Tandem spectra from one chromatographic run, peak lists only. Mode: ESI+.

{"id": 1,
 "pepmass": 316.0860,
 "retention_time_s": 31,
 "moz": [132.014, 134.037, 153.055, 162.031, 165.001, 166.009, 177.054, 179.018, 181.075, 194.005, 195.005, 197.035, 209.029, 217.105, 286.076, 297.145, 298.077, 316.085],
 "y": [0.05, 0.04, 0.07, 0.10, 0.18, 0.12, 0.12, 0.05, 0.07, 0.18, 0.05, 0.05, 1.00, 0.04, 0.08, 0.05, 0.17, 0.24]}

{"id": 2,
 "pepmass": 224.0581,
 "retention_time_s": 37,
 "moz": [133.093, 151.126, 151.964, 159.972, 162.057, 163.062, 178.088, 181.048, 181.990, 188.078, 196.019, 205.917, 206.046, 206.157, 206.201, 209.013, 219.875, 219.906],
 "y": [0.14, 0.07, 0.10, 0.14, 1.00, 0.22, 0.10, 0.07, 0.08, 0.05, 0.09, 0.11, 0.19, 0.10, 0.07, 0.10, 0.05, 0.07]}

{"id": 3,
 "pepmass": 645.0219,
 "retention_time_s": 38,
 "moz": [141.985, 161.020, 235.968, 244.886, 246.036, 289.999, 294.084, 322.127, 326.885, 347.080, 368.951, 425.148, 469.815, 565.056, 619.158, 622.043, 641.497, 645.018],
 "y": [0.59, 0.64, 0.55, 0.48, 0.73, 0.57, 0.84, 0.57, 0.50, 0.70, 0.52, 0.50, 0.55, 0.64, 0.50, 0.50, 0.73, 1.00]}

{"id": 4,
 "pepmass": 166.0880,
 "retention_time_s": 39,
 "moz": [93.071, 120.081, 121.089, 124.088, 136.953, 142.970, 166.091],
 "y": [0.05, 1.00, 0.09, 0.14, 0.06, 0.08, 0.33]}

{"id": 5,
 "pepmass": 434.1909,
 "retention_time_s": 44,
 "moz": [83.068, 98.096, 159.062, 169.101, 174.990, 194.043, 201.069, 235.051, 246.032, 249.077, 252.085, 272.124, 280.051, 302.943, 366.943, 392.179, 409.999, 434.190],
 "y": [0.06, 0.06, 0.12, 0.06, 0.09, 0.05, 0.06, 0.06, 0.05, 0.08, 0.05, 0.06, 0.06, 0.05, 0.05, 0.05, 0.06, 1.00]}

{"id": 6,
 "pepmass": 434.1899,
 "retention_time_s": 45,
 "moz": [97.066, 127.092, 153.107, 161.115, 163.033, 166.093, 169.093, 170.106, 201.077, 254.979, 264.119, 290.173, 306.132, 348.168, 370.150, 392.826, 418.167, 431.239],
 "y": [0.56, 0.45, 0.60, 0.53, 0.51, 0.78, 0.47, 1.00, 0.53, 0.56, 0.51, 0.87, 0.75, 0.44, 0.67, 0.64, 0.64, 0.45]}

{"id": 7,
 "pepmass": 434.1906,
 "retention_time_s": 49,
 "moz": [116.071, 141.106, 152.968, 159.060, 169.099, 174.001, 177.157, 196.142, 201.069, 223.778, 323.120, 342.085, 392.177, 406.982, 410.000, 418.173, 428.080, 434.189],
 "y": [0.06, 0.11, 0.07, 0.06, 0.16, 0.06, 0.06, 0.07, 0.16, 0.08, 0.09, 0.07, 0.12, 0.06, 0.06, 0.08, 0.06, 1.00]}

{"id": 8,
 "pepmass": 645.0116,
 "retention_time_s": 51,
 "moz": [124.065, 192.010, 245.097, 266.035, 283.018, 368.923, 443.864, 498.831, 503.925, 584.048, 608.932, 618.991, 620.906, 622.032, 622.057, 641.496, 643.114, 645.018],
 "y": [0.49, 0.76, 0.69, 0.43, 0.49, 0.55, 0.53, 0.47, 1.00, 0.43, 0.61, 0.41, 0.43, 0.41, 0.51, 0.69, 0.59, 0.88]}

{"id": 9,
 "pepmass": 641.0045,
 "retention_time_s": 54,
 "moz": [296.091, 353.201, 359.065, 377.382, 465.163, 466.388, 478.007, 486.699, 492.881, 498.428, 511.265, 538.002, 562.019, 566.515, 582.016, 597.060, 600.967, 603.024],
 "y": [0.57, 0.62, 1.00, 0.81, 0.57, 0.57, 0.81, 0.76, 0.70, 0.65, 0.81, 0.59, 0.78, 0.78, 0.73, 1.00, 0.84, 0.62]}

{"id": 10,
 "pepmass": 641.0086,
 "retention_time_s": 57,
 "moz": [334.951, 363.197, 370.052, 375.217, 413.966, 415.189, 517.998, 542.003, 559.922, 579.028, 579.940, 582.014, 594.827, 602.023, 641.010],
 "y": [0.22, 0.19, 0.25, 0.20, 0.24, 0.34, 0.30, 0.24, 0.24, 0.35, 0.21, 0.38, 0.16, 0.44, 1.00]}

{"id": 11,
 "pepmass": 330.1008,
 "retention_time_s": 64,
 "moz": [109.103, 112.028, 149.052, 153.027, 163.158, 167.067, 177.012, 179.015, 207.004, 207.091, 209.159, 215.135, 223.042, 224.055, 228.957, 260.887, 301.093, 302.089],
 "y": [0.12, 0.08, 0.08, 0.09, 0.10, 0.08, 0.09, 0.11, 0.10, 0.09, 0.10, 0.08, 1.00, 0.09, 0.10, 0.10, 0.13, 0.09]}

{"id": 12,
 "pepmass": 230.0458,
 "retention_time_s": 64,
 "moz": [86.098, 130.033, 132.045, 150.091, 153.056, 165.001, 173.079, 185.092, 207.054, 207.109, 210.988],
 "y": [0.55, 0.74, 0.45, 0.62, 0.60, 0.47, 0.40, 0.62, 1.00, 0.79, 0.53]}

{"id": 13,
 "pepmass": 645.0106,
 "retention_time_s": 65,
 "moz": [182.947, 192.998, 225.038, 244.072, 246.012, 248.968, 257.115, 293.289, 328.907, 331.080, 372.770, 408.044, 443.043, 494.539, 505.286, 598.117, 602.024, 645.014],
 "y": [0.21, 0.22, 0.26, 0.24, 0.30, 0.22, 0.19, 0.25, 0.32, 0.17, 0.18, 0.23, 0.23, 0.29, 0.35, 0.30, 0.46, 1.00]}

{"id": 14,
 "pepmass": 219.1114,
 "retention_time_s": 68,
 "moz": [90.059, 103.076, 149.015, 156.065, 159.085, 168.924, 176.933, 177.000, 178.180, 192.963, 195.969, 202.110, 217.111, 219.110],
 "y": [0.48, 0.45, 0.29, 0.21, 0.31, 0.46, 0.23, 0.27, 0.23, 0.22, 0.37, 0.31, 0.91, 1.00]}

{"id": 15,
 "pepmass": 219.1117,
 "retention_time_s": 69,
 "moz": [128.061, 131.974, 143.038, 153.932, 158.880, 169.096, 170.961, 176.987, 184.100, 194.942, 196.921, 204.938, 217.107, 219.111],
 "y": [0.11, 0.12, 0.18, 0.18, 0.11, 0.16, 0.12, 0.11, 0.11, 0.09, 0.10, 0.15, 0.84, 1.00]}

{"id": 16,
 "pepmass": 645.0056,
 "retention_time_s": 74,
 "moz": [168.003, 246.920, 247.894, 273.897, 315.155, 334.935, 357.794, 362.999, 400.931, 407.910, 411.050, 455.832, 532.952, 582.303, 605.497, 641.338, 642.009, 645.014],
 "y": [0.17, 0.25, 0.20, 0.22, 0.24, 0.19, 0.22, 0.21, 0.29, 0.26, 0.24, 0.19, 0.25, 0.24, 0.19, 0.18, 0.43, 1.00]}

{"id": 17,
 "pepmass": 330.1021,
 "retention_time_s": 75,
 "moz": [89.062, 117.033, 151.023, 162.017, 165.003, 167.077, 179.016, 181.026, 190.011, 191.073, 192.991, 193.084, 197.893, 207.094, 211.043, 223.043, 224.044, 312.093],
 "y": [0.10, 0.10, 0.09, 0.18, 0.09, 0.11, 0.09, 0.09, 0.14, 0.12, 0.10, 0.11, 0.09, 0.18, 0.13, 1.00, 0.10, 0.10]}

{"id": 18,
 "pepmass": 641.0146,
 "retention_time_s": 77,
 "moz": [226.037, 299.023, 317.930, 350.041, 371.972, 475.980, 489.123, 538.001, 559.227, 582.010, 602.030, 624.117],
 "y": [0.93, 0.57, 0.64, 0.43, 0.50, 0.62, 0.40, 0.40, 0.57, 0.40, 1.00, 0.52]}

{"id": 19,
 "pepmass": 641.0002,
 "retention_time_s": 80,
 "moz": [175.032, 200.939, 241.069, 251.039, 309.006, 320.775, 411.104, 422.167, 452.909, 462.068, 467.428, 541.254, 545.375, 556.468, 561.992, 602.009, 603.027, 641.010],
 "y": [0.40, 0.60, 0.86, 0.48, 0.46, 0.50, 0.42, 0.50, 0.52, 0.56, 0.72, 0.58, 0.56, 0.72, 0.56, 0.52, 0.46, 1.00]}

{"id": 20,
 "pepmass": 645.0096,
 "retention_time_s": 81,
 "moz": [289.008, 371.961, 442.077, 563.185, 602.023, 622.025, 641.513],
 "y": [0.62, 0.55, 0.47, 0.40, 0.45, 1.00, 0.52]}

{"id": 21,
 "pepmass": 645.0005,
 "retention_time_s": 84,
 "moz": [153.070, 293.179, 329.196, 329.880, 392.036, 409.022, 418.018, 441.963, 463.025, 517.061, 551.953, 568.334, 586.537, 602.138, 603.026, 623.026, 633.939, 641.505],
 "y": [0.51, 0.76, 0.59, 0.49, 0.59, 0.49, 0.70, 0.65, 0.62, 0.59, 0.70, 0.57, 0.62, 0.46, 0.89, 0.43, 1.00, 0.73]}

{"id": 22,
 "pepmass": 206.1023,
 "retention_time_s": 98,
 "moz": [118.066, 132.084, 144.086, 146.060, 159.092, 170.061, 174.100, 188.071, 189.072],
 "y": [0.10, 0.05, 0.10, 0.43, 0.09, 0.04, 0.04, 1.00, 0.17]}

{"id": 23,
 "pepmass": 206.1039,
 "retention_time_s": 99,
 "moz": [118.064, 119.072, 132.084, 144.079, 146.061, 159.092, 170.062, 188.073, 189.051, 189.077],
 "y": [0.15, 0.05, 0.06, 0.14, 0.48, 0.07, 0.12, 1.00, 0.05, 0.17]}

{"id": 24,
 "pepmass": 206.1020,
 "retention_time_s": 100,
 "moz": [115.054, 118.066, 144.082, 146.061, 170.063, 173.075, 188.072, 189.074],
 "y": [0.05, 0.10, 0.08, 0.32, 0.06, 0.05, 1.00, 0.11]}

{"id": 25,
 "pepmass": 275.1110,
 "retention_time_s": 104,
 "moz": [118.088, 129.101, 149.985, 188.072, 195.927, 199.045, 199.090, 229.990, 247.872, 256.131, 259.065, 259.123, 272.123, 275.110],
 "y": [0.04, 0.05, 0.04, 0.04, 0.03, 0.07, 0.05, 0.05, 0.04, 0.04, 0.04, 0.12, 0.03, 1.00]}

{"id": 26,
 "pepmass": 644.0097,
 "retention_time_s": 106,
 "moz": [131.959, 168.976, 281.082, 290.924, 351.978, 363.050, 457.107, 463.020, 466.812, 500.003, 516.416, 555.574, 591.211, 599.965, 602.029, 610.074, 641.019, 644.013],
 "y": [0.04, 0.05, 0.05, 0.04, 0.04, 0.05, 0.04, 0.05, 0.05, 0.07, 0.06, 0.06, 0.05, 0.06, 0.13, 0.05, 0.17, 1.00]}

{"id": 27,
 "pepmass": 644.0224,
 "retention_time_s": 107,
 "moz": [184.094, 252.816, 338.923, 342.902, 392.004, 422.044, 458.886, 491.167, 520.002, 521.014, 525.309, 539.013, 602.013, 603.038, 608.122, 631.092, 641.013, 641.495],
 "y": [0.35, 0.42, 0.44, 0.31, 0.34, 0.31, 0.31, 0.31, 0.31, 0.48, 0.31, 0.35, 0.57, 0.81, 0.31, 0.36, 1.00, 0.52]}

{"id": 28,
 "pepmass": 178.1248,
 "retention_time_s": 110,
 "moz": [84.961, 128.935, 150.017, 154.111, 174.986, 178.124],
 "y": [0.06, 0.07, 0.12, 0.04, 0.04, 1.00]}

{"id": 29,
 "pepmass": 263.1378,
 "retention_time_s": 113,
 "moz": [84.046, 132.073, 174.061, 231.873, 241.099, 261.131, 263.139],
 "y": [0.05, 0.06, 0.04, 0.06, 0.04, 1.00, 0.28]}

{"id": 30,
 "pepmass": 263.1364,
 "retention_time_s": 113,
 "moz": [86.101, 178.991, 260.200, 261.133, 263.137],
 "y": [0.05, 0.05, 0.04, 1.00, 0.32]}

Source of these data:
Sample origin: Homo sapiens
Acquired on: maXis impact HD
Sample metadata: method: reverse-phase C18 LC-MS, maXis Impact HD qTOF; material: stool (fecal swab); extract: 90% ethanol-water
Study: American Gut Phase 1 - Metabolomics
Repository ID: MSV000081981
